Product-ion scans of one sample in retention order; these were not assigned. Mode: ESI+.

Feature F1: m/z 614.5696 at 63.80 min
496.7637 34
497.7739 100
498.5672 4
550.8129 2
551.9306 8
558.6630 9
579.8674 10
595.9005 13
596.8641 10
597.7125 3

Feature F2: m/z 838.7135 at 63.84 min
146.9816 14
184.0732 6
207.9977 2
615.6260 2
633.6350 3
654.6143 12
655.6193 100
778.6045 4
779.6118 48

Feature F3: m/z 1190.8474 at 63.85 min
603.9126 59
614.7469 51
686.8890 50
704.0732 100
770.6781 56
873.7410 58
1078.2322 63
1079.2332 89
1129.4152 50
1173.4498 94

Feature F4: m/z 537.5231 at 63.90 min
155.1816 12
281.3489 72
282.2930 18
495.7203 16
504.3795 24
508.7995 23
509.7349 26
518.7268 64
519.7032 100
520.3312 85

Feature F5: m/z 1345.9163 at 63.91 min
767.6544 24
839.6531 39
985.2633 49
1090.1011 27
1205.2489 23
1297.5562 26
1305.3798 25
1314.4900 100
1319.6384 25
1328.0526 61

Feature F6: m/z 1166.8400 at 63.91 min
438.5070 51
538.5557 34
557.3778 31
581.5146 27
605.3625 59
608.6581 27
841.4291 27
1124.4153 54
1149.2588 100
1158.2354 70

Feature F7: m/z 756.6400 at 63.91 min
184.0731 100
264.2687 6
265.2708 4
339.2885 8
365.3043 32
367.3200 28
392.2952 7
393.3349 36
615.6226 5
625.6680 29

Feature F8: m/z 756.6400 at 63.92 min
364.4335 56
390.4606 48
392.4685 61
393.4446 29
418.4870 24
615.8229 33
625.0021 64
625.9101 100
737.9614 29
738.9211 84

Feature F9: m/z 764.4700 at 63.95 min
283.1596 78
284.1490 44
285.1649 48
322.1395 43
433.2254 47
507.2670 100
508.3057 46
509.3489 41
746.8492 46
747.6179 59

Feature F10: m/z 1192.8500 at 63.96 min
508.8796 33
587.8328 26
605.6478 45
606.6626 42
632.7437 28
857.1525 24
926.9768 28
1029.2152 22
1132.7123 24
1175.2717 100

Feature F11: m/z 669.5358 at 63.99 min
264.2683 2
501.3488 12
557.4113 100
612.4598 2
613.4738 32
650.6417 1
651.6454 2
669.5400 8

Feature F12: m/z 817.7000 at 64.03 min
184.1299 100
185.1468 27
186.1403 10
632.7309 6
799.0312 2
799.9398 32

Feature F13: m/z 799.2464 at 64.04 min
184.1351 86
615.9246 34
616.8625 24
618.8962 16
637.0083 10
658.9348 50
739.8961 100
740.8390 24
781.0123 40
782.0566 60

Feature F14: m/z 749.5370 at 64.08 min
184.1290 89
626.2437 43
643.8778 28
672.0072 27
693.8192 37
698.7318 27
700.0248 47
730.9911 70
732.1249 100
732.9017 32

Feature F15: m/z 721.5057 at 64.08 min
184.1700 94
508.7482 14
550.8745 14
661.9049 39
665.9390 23
685.8162 21
687.0699 30
703.0234 52
703.9935 100
704.9218 18

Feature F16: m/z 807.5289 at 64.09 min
523.7540 16
683.9548 16
747.7515 19
751.8931 64
762.9832 18
764.0660 33
764.8854 83
789.0970 34
790.0732 100
791.0734 22

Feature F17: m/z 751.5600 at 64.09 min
641.0023 18
650.7985 14
692.0358 13
693.8530 14
695.7799 74
708.8262 19
715.9946 15
733.1965 31
733.9351 100
734.8376 38

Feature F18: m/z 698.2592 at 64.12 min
149.0448 64
167.0554 25
221.0842 100
225.0428 92
239.0948 69
281.0510 31
295.1031 46
299.0616 59
355.0699 12
369.1216 22

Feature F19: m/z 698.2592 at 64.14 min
281.3179 27
282.2877 5
295.3163 88
296.2610 21
369.3473 100
370.2411 30
371.2616 5
443.2512 22
444.2969 5
517.3605 5

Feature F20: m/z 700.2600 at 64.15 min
149.0453 70
221.0851 100
222.0854 35
223.0815 33
225.0435 74
239.0956 71
295.1042 51
297.1016 34
299.0624 40
371.1207 29

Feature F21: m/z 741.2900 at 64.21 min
609.9430 21
680.8214 10
681.7800 13
682.8417 18
683.9524 21
684.8452 28
685.7988 22
722.9526 91
723.9261 100
724.7738 21

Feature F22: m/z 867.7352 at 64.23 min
124.9997 3
138.1282 4
140.1438 2
146.9809 2
184.0731 100
207.9978 6
460.4120 4
684.6240 3
728.6984 2
808.6279 2

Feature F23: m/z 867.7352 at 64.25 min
184.1975 81
496.7790 68
497.7775 100
498.8062 20
754.9901 7
755.8906 11
807.9448 19
808.8939 19
849.1985 10
850.0411 51

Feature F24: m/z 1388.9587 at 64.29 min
433.4238 58
808.7535 51
828.5051 92
931.9440 62
1002.2618 74
1025.1212 85
1187.1488 100
1221.2773 87
1258.4734 74
1328.4066 83

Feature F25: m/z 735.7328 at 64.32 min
185.1951 5
630.8663 52
648.8131 100
652.8700 4
676.9789 4
678.7982 4
679.7329 4
717.1232 7
718.0143 22
718.9257 9

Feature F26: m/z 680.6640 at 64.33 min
550.8917 2
569.7405 1
624.0330 4
625.6449 15
644.8525 3
645.8334 7
662.8801 49
663.8826 100
664.8969 4

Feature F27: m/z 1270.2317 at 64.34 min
524.6857 36
529.5234 37
682.6296 50
683.8474 55
695.7677 39
1086.4841 38
1210.1573 36
1252.4116 97
1253.2100 100
1270.2474 97

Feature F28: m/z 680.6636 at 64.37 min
95.0851 15
120.9524 13
264.2680 57
265.2531 28
282.2782 77
300.2892 84
318.3004 27
363.3670 12
644.6335 32
662.6394 100

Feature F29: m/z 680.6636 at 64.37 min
604.8983 5
620.8492 2
622.8335 11
624.6666 3
644.3585 2
645.0128 6
645.8878 2
662.0692 11
662.8847 100
663.7279 11

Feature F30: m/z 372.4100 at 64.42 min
116.9675 5
195.0356 5
196.0394 4
282.3158 6
283.3186 21
284.3219 41
301.3291 17
302.3322 33
354.3987 4
372.4100 100

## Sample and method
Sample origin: Homo sapiens
MS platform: LTQ Orbitrap Velos
Run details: method: lipidomics LC-MS/MS positive mode, HSS T3 column, LTQ Orbitrap Velos; treatment: mock infection; material: primary human airway epithelial cells; time: 48 h
Study: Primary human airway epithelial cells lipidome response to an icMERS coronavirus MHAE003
